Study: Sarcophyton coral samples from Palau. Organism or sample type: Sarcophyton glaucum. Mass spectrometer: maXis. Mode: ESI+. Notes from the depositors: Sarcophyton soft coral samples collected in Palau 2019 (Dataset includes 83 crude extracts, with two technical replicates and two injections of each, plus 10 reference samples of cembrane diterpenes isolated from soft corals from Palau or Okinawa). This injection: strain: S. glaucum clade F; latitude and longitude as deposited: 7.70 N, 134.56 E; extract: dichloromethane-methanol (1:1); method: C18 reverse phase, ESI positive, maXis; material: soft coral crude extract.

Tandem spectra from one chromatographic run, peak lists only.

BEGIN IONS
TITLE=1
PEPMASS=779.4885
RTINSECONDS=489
779.488 66
777.663 8
777.570 7
777.470 4
776.656 12
776.597 16
776.502 4
775.593 10
695.426 4
452.289 3
451.279 7
450.263 12
449.260 42
354.206 5
353.205 16
341.172 3
325.267 3
203.162 4
196.055 9
185.057 15
184.055 100
149.110 3
END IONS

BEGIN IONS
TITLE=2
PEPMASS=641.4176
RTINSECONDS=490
641.418 100
639.405 21
625.219 5
521.509 5
520.506 26
519.493 7
518.487 32
502.497 29
501.484 11
500.482 26
357.188 5
356.183 12
355.179 64
341.200 5
340.192 5
339.185 21
327.219 5
325.202 13
280.253 12
264.256 34
262.240 11
199.131 4
END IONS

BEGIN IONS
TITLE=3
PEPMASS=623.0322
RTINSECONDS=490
623.032 100
607.412 5
558.016 26
541.008 10
540.004 85
477.986 32
475.991 18
457.979 5
455.984 17
415.968 13
413.971 10
393.964 18
353.949 5
351.952 7
339.185 13
331.944 9
289.932 5
269.923 4
END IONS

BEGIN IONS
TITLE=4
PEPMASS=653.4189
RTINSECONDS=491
653.418 32
369.185 4
368.184 26
367.180 100
353.197 2
339.249 2
309.208 3
85.000 3
END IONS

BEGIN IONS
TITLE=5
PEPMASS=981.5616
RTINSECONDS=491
981.561 100
821.514 1
820.513 1
819.507 1
706.350 1
705.351 3
681.339 1
680.339 3
679.332 7
517.270 1
333.232 1
184.054 1
END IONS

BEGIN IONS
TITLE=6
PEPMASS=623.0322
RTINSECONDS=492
623.032 100
558.015 24
541.005 7
540.004 78
477.986 30
475.990 15
457.978 4
455.983 16
415.966 11
413.971 10
393.964 15
373.957 4
351.952 6
339.184 13
331.944 8
289.930 4
END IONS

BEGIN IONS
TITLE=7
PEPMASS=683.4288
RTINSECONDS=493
683.431 95
681.610 6
681.413 18
680.574 6
680.483 7
625.424 8
623.407 10
400.216 15
399.207 100
398.194 10
397.193 66
381.338 6
369.194 8
355.177 9
354.200 10
353.201 37
352.188 11
351.184 30
339.182 8
337.170 6
336.317 4
123.092 4
END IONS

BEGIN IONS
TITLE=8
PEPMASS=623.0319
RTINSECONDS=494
623.031 100
558.015 26
541.007 9
540.003 84
477.985 29
475.989 19
457.981 5
455.982 16
415.966 12
413.970 13
393.963 17
351.952 6
340.189 4
339.184 20
331.943 9
291.927 4
289.931 5
END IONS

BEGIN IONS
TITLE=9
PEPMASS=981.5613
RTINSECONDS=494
981.561 100
979.676 2
978.723 3
978.656 3
819.514 2
759.541 2
705.343 2
679.333 8
671.406 2
669.411 3
653.410 2
627.427 3
626.431 2
625.420 5
624.415 3
623.395 2
339.277 2
339.183 3
237.145 3
184.058 3
175.128 2
147.095 2
END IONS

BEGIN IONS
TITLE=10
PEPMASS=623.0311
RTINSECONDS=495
623.032 100
559.018 4
558.016 26
541.006 9
540.004 81
478.984 4
477.985 32
475.990 18
457.977 4
455.982 16
415.965 11
413.971 10
393.964 18
353.946 4
351.951 5
340.187 6
339.185 33
331.944 9
289.933 6
269.925 4
END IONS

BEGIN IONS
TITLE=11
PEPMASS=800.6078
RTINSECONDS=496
800.607 94
798.629 5
797.627 8
797.510 2
185.057 15
184.054 100
132.080 6
104.081 14
END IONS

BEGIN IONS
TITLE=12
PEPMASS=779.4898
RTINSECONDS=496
779.487 44
777.664 5
777.613 3
777.485 3
776.639 11
776.601 15
775.592 8
525.274 3
451.269 5
450.264 19
449.262 60
365.200 3
355.180 4
354.202 6
353.202 14
280.247 4
199.130 3
196.055 7
185.058 9
184.055 100
132.078 3
104.080 5
END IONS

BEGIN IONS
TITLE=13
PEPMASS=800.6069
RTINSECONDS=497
800.607 90
798.635 3
797.627 7
428.366 3
307.220 2
186.062 3
185.059 11
184.055 100
132.079 8
124.975 2
104.080 21
END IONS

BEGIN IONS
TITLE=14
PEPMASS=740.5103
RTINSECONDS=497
738.563 7
681.487 2
614.556 4
613.558 9
557.507 4
556.502 16
555.497 35
434.335 2
412.214 5
411.208 25
399.205 2
354.202 3
353.199 14
316.201 3
185.057 8
184.055 100
86.070 2
END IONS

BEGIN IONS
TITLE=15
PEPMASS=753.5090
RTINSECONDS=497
753.512 47
751.493 49
750.587 5
750.482 9
613.561 5
485.282 23
469.281 6
468.278 31
467.272 100
466.264 15
465.256 41
392.284 12
365.201 5
362.269 13
361.265 45
339.187 5
319.210 5
317.197 7
307.292 6
294.306 7
184.055 36
133.079 5
END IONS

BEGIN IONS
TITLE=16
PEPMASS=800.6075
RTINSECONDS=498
800.608 100
798.632 4
798.511 3
797.627 5
797.506 3
186.062 3
185.058 11
184.055 98
178.090 2
132.078 8
124.975 3
104.080 23
END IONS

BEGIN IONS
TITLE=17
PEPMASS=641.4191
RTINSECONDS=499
641.417 100
639.502 4
639.405 15
638.502 7
520.505 20
519.490 4
518.492 17
503.501 4
502.496 31
501.477 7
500.481 17
356.185 23
355.180 98
339.184 14
327.219 4
325.203 7
309.203 5
280.252 11
264.256 24
263.244 4
262.239 12
99.017 4
END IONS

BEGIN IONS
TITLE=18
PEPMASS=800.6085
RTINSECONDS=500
800.609 100
798.635 3
797.630 7
797.518 2
185.058 9
184.055 94
132.079 10
124.975 3
104.081 21
86.067 3
END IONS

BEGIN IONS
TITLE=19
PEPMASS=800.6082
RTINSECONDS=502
800.607 100
798.631 3
798.588 2
797.627 5
797.522 2
186.058 2
185.058 11
184.055 84
132.078 8
104.080 20
86.068 2
END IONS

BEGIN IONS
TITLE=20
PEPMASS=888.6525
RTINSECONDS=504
888.649 100
886.626 10
871.635 6
870.632 10
702.614 10
701.611 22
684.608 5
521.507 11
520.507 17
518.486 6
511.388 7
510.388 27
502.494 10
500.482 5
492.380 6
483.356 10
482.354 23
368.044 8
264.257 5
207.981 6
184.055 40
104.080 42
END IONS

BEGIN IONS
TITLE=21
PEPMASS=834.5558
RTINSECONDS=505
832.722 11
832.598 20
651.539 8
650.544 10
649.540 28
633.535 8
632.533 38
631.529 100
507.270 15
393.239 8
392.237 12
353.201 9
332.286 16
309.303 13
306.203 13
305.201 71
277.202 8
253.276 10
184.055 25
183.192 11
113.107 8
85.072 12
END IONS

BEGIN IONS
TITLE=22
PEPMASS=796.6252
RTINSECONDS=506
796.624 6
185.058 6
184.055 100
132.078 3
104.081 6
END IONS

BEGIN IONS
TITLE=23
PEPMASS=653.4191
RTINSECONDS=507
653.418 100
651.432 4
544.470 2
371.209 2
369.192 3
368.185 8
367.180 39
354.201 3
353.202 9
353.162 2
341.198 2
340.243 3
340.192 3
339.244 11
339.181 5
325.204 3
323.187 5
239.226 2
237.206 2
149.111 3
144.079 4
84.999 9
END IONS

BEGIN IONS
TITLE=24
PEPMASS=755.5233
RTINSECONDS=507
755.524 75
753.603 3
753.511 20
752.608 6
752.506 7
615.573 3
614.556 3
613.558 7
487.294 6
486.288 34
485.283 100
483.269 4
468.276 12
467.274 20
466.267 4
392.285 6
362.267 6
361.264 18
184.055 34
159.096 3
135.094 3
105.044 3
END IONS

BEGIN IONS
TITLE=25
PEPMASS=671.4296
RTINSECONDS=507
671.428 100
669.587 19
669.415 68
668.592 12
668.548 12
548.534 12
547.530 17
546.523 44
530.524 15
529.513 16
528.511 37
357.351 13
356.347 17
355.176 11
354.203 16
353.201 70
342.203 20
341.200 54
340.186 11
339.187 38
308.285 14
262.241 27
END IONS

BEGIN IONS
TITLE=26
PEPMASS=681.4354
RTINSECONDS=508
681.434 100
679.413 1
678.573 1
625.424 2
623.420 2
622.414 2
621.412 4
430.223 3
429.218 12
399.206 8
397.191 2
387.206 2
371.207 1
370.198 5
369.195 23
354.204 3
353.200 14
339.180 1
329.201 2
297.173 1
187.091 1
84.999 2
END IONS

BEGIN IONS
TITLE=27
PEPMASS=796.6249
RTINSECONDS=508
796.624 7
185.058 5
184.055 100
132.079 3
104.081 6
END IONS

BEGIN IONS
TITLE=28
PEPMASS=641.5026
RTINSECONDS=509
623.491 5
520.509 10
518.486 18
517.476 32
516.474 100
502.494 14
500.478 15
499.467 30
498.464 72
369.197 5
355.179 11
339.182 9
334.301 23
327.221 8
280.252 9
264.255 9
262.237 6
261.227 7
260.224 35
243.196 7
109.075 8
95.058 10
END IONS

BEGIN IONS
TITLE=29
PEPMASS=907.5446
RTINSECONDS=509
907.544 100
905.759 2
905.634 3
904.759 2
904.664 3
904.613 2
892.614 2
851.558 3
768.474 4
767.462 3
683.439 4
660.363 3
659.361 10
651.301 3
625.422 2
538.520 1
390.028 4
361.264 3
315.284 2
184.056 2
132.078 2
104.080 2
END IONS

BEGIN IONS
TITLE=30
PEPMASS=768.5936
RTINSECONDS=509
768.594 6
491.256 3
185.058 5
184.054 100
END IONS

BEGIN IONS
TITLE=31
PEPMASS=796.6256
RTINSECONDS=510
796.626 7
793.484 5
185.058 7
184.055 100
132.079 4
124.975 2
104.080 7
END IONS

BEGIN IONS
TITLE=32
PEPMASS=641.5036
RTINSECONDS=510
639.408 8
520.503 20
518.484 22
517.477 34
516.475 100
502.496 16
501.481 6
500.475 16
499.468 24
498.464 65
355.180 10
339.184 8
334.302 22
327.219 8
280.252 15
264.256 12
262.240 12
261.226 7
260.223 36
243.194 6
123.093 7
109.075 6
END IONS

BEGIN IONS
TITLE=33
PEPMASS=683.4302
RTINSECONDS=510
683.430 27
681.435 32
625.423 3
621.411 2
429.218 3
401.215 4
400.211 22
399.207 100
369.196 5
357.193 2
354.204 5
353.200 14
339.185 6
END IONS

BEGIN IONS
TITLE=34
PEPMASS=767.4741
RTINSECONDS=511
767.474 100
518.274 5
517.273 10
492.261 6
491.260 15
333.232 3
185.059 5
184.055 96
END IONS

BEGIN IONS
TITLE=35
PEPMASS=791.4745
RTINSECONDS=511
791.474 100
789.531 2
788.602 2
788.553 2
733.508 2
732.501 2
731.503 3
518.275 6
517.275 16
516.265 5
515.259 20
243.070 4
185.058 3
184.055 77
146.962 2
104.080 2
86.068 2
END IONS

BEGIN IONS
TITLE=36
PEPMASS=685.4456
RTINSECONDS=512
685.444 62
683.602 7
683.429 84
682.601 13
682.433 11
625.430 3
401.212 3
400.211 22
399.206 100
397.190 7
369.203 2
367.273 2
357.201 3
355.211 2
354.201 9
353.199 34
339.182 9
85.000 3
END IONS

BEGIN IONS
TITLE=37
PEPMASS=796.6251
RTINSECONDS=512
796.626 7
794.491 3
793.487 5
185.058 7
184.055 100
132.079 2
104.081 6
END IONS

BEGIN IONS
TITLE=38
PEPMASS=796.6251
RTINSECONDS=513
796.624 6
793.491 2
185.058 6
184.055 100
132.079 3
124.976 2
104.080 7
END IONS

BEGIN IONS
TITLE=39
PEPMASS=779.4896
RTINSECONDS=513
779.488 100
777.607 5
777.490 3
776.600 14
775.595 9
635.539 1
451.272 4
450.264 17
449.261 54
447.249 2
355.210 2
354.205 5
353.201 21
341.208 1
321.308 1
301.202 2
186.056 1
185.057 4
184.054 50
146.963 1
132.076 1
104.080 5
END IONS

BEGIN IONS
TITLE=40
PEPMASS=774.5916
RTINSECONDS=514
774.592 51
772.621 3
449.262 9
353.198 2
321.307 2
207.981 3
185.058 7
184.055 100
132.078 4
104.080 6
END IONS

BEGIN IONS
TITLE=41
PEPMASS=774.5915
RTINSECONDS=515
774.592 47
772.622 2
449.263 3
207.982 3
185.057 7
184.055 100
132.078 4
104.081 9
END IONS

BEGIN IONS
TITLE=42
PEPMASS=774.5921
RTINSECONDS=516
774.591 52
772.627 4
185.058 9
184.055 100
132.079 4
104.081 9
END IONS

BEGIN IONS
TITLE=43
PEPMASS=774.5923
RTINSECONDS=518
774.591 42
772.624 4
703.474 2
185.058 8
184.055 100
132.079 3
124.976 3
104.081 8
END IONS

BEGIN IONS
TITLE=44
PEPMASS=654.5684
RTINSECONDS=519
654.567 75
652.554 3
641.500 3
534.485 100
517.480 4
516.476 99
498.463 9
486.460 11
369.161 3
367.179 7
353.205 3
350.296 8
339.244 11
296.248 19
292.255 4
278.235 5
274.240 5
263.244 3
262.240 86
245.211 6
95.058 3
84.999 10
END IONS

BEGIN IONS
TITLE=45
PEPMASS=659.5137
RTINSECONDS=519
657.445 3
641.502 4
536.493 7
535.489 39
534.486 100
518.482 6
517.479 33
516.475 87
499.469 3
498.465 7
487.468 3
486.465 8
350.297 8
297.250 4
296.247 19
292.252 5
278.236 5
274.241 4
263.243 16
262.240 75
245.213 5
126.008 4
END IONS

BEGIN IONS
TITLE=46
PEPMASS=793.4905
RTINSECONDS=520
793.490 66
527.298 3
518.280 5
517.274 14
185.058 5
184.055 100
124.975 2
END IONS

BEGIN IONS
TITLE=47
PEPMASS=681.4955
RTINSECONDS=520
681.494 83
679.421 5
576.486 8
575.486 27
574.478 77
558.473 5
557.470 33
556.469 72
555.516 5
554.508 11
429.220 7
399.207 8
381.343 6
369.195 9
354.204 27
353.199 100
352.194 6
351.185 7
184.059 5
147.991 20
129.980 14
123.095 5
END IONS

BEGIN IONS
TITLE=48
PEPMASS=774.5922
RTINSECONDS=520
774.593 34
772.624 5
703.480 2
449.264 3
334.234 3
333.234 10
259.192 4
241.178 2
185.059 9
184.055 100
175.128 2
171.098 2
161.112 3
159.095 2
132.079 2
124.976 2
104.079 5
END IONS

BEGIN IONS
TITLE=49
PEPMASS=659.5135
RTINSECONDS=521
657.436 18
641.503 4
536.493 7
535.489 38
534.486 100
518.480 6
517.478 33
516.475 83
498.464 6
487.467 4
486.464 9
369.195 3
350.298 6
297.251 3
296.247 19
292.253 5
278.236 4
274.242 4
263.243 16
262.240 78
245.213 5
126.007 5
END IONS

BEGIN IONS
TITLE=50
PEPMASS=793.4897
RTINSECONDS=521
793.490 59
527.298 3
518.278 4
517.275 17
185.059 5
184.055 100
END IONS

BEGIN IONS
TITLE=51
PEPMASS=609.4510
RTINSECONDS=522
609.447 100
591.437 17
355.183 20
334.237 19
333.234 80
279.182 27
259.193 49
241.181 33
215.163 19
185.114 18
175.130 28
173.112 31
171.098 30
161.113 51
159.096 33
149.111 25
147.095 21
145.079 18
135.094 21
133.077 23
131.063 18
105.043 25
END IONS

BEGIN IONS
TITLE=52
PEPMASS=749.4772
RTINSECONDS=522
749.478 22
747.610 3
747.461 17
746.609 5
613.557 2
461.224 3
433.270 4
431.251 3
392.286 2
361.264 5
340.188 6
339.184 20
185.059 7
184.055 100
104.082 2
END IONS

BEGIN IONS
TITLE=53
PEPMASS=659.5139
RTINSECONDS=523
657.436 19
641.504 3
536.492 8
535.490 43
534.486 100
518.483 5
517.478 33
516.475 90
498.463 7
487.469 4
486.464 7
369.197 4
350.299 7
297.253 4
296.247 22
292.251 6
278.235 3
274.241 5
263.243 15
262.240 73
245.211 6
126.007 5
END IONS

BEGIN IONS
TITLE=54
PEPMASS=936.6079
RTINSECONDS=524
936.609 100
934.747 1
934.585 1
797.537 1
793.491 1
767.473 1
682.592 1
681.580 3
567.555 1
566.552 1
371.176 1
347.081 1
341.296 1
184.055 1
END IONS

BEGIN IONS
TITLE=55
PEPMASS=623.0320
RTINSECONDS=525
623.032 100
558.015 25
541.006 9
540.004 81
478.985 4
477.985 28
475.990 16
457.979 5
455.982 16
415.966 11
413.971 9
393.964 16
351.952 5
339.184 4
331.943 9
297.194 4
289.932 6
END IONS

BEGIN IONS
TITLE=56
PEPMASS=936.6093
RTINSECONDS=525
936.610 100
934.760 2
934.615 3
934.562 2
933.712 2
933.646 3
933.573 3
932.628 3
879.571 3
827.599 2
818.607 3
797.554 3
681.583 21
625.432 2
611.349 2
567.559 6
566.552 10
518.498 2
390.027 2
341.296 5
283.013 3
184.054 8
END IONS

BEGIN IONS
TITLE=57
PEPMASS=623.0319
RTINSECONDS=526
623.032 100
558.017 29
541.008 10
540.003 79
477.985 32
475.990 16
457.979 5
455.982 13
415.967 11
413.972 10
393.964 17
353.948 4
351.952 6
339.185 4
331.945 9
297.196 4
289.931 5
END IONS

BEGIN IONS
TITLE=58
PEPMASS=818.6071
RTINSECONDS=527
818.606 68
816.626 11
815.629 24
814.624 11
763.511 6
762.540 3
761.538 15
760.540 48
759.533 100
637.541 5
636.539 15
635.536 39
614.560 6
613.555 11
603.499 3
383.360 3
185.058 5
184.055 95
146.959 28
104.081 3
86.068 6
85.072 5
END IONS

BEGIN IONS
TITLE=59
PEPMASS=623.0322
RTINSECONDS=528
623.032 100
558.015 24
541.005 8
540.004 77
477.986 30
475.989 16
455.984 12
415.965 10
413.971 9
393.965 16
351.952 6
331.944 7
289.933 4
END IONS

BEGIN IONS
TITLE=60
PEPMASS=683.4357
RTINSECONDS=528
683.439 100
681.606 2
681.496 7
681.418 4
680.592 4
624.423 2
623.437 3
575.483 2
574.476 7
557.469 3
556.463 5
432.250 3
430.226 2
429.221 4
370.200 3
369.196 11
355.210 2
354.204 19
353.200 81
175.055 2
147.993 3
137.037 2
END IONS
